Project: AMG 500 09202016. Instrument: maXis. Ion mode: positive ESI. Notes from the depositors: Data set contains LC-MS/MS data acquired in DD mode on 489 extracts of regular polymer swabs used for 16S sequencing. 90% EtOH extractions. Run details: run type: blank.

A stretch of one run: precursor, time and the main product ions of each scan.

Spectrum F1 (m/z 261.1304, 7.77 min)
261.130  1.00
259.115  0.21
215.169  0.08
204.847  0.04

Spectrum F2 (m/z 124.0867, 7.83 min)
124.086  1.00
123.087  0.16
124.039  0.11

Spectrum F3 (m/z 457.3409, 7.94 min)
457.345  1.00
420.182  0.12
327.249  0.09
166.126  0.08
145.104  0.08
188.035  0.08
215.044  0.08
199.111  0.07
315.178  0.07
455.347  0.06
95.076  0.06
184.128  0.06
275.238  0.05
185.134  0.04
272.907  0.04

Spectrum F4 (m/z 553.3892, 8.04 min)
553.391  1.00
313.181  0.66
314.185  0.16
311.300  0.08
550.630  0.08
551.502  0.06
263.198  0.05
315.185  0.03
224.810  0.03
551.624  0.03
471.317  0.03
491.360  0.03
291.027  0.03
123.091  0.03
202.083  0.03
257.136  0.02
221.149  0.02
83.048  0.02

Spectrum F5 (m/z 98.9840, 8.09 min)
98.984  1.00
87.068  0.16

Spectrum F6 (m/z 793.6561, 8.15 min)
793.654  1.00
311.296  0.06
312.298  0.05
197.085  0.01
184.073  0.01
180.149  0.01
245.225  0.01
267.173  0.01
235.091  0.01
509.413  0.01
776.747  0.01
492.216  0.01
655.650  0.01
249.094  0.01
183.177  0.01
357.275  0.01
118.097  0.01
166.128  0.01

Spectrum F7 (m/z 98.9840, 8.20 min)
98.985  1.00
85.051  0.14
80.974  0.13

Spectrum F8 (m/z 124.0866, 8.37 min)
124.087  1.00
123.092  0.13

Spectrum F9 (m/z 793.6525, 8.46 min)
793.654  1.00
311.295  0.04
312.297  0.03
283.261  0.01
284.264  0.01
313.296  0.01
509.386  0.01
175.134  0.01
789.699  0.01

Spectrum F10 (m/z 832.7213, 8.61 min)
832.725  1.00
311.294  0.70
283.260  0.22
312.296  0.20
117.090  0.12
233.178  0.10
175.133  0.08
668.653  0.08
99.115  0.06
99.080  0.05
309.274  0.05
128.104  0.04
273.182  0.04
87.042  0.03
830.696  0.03
313.290  0.03
505.422  0.03
249.181  0.03

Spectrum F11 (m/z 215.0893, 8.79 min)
215.089  1.00
169.054  0.12
141.171  0.05

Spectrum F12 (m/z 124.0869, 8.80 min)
124.087  1.00
77.016  0.08
83.055  0.05
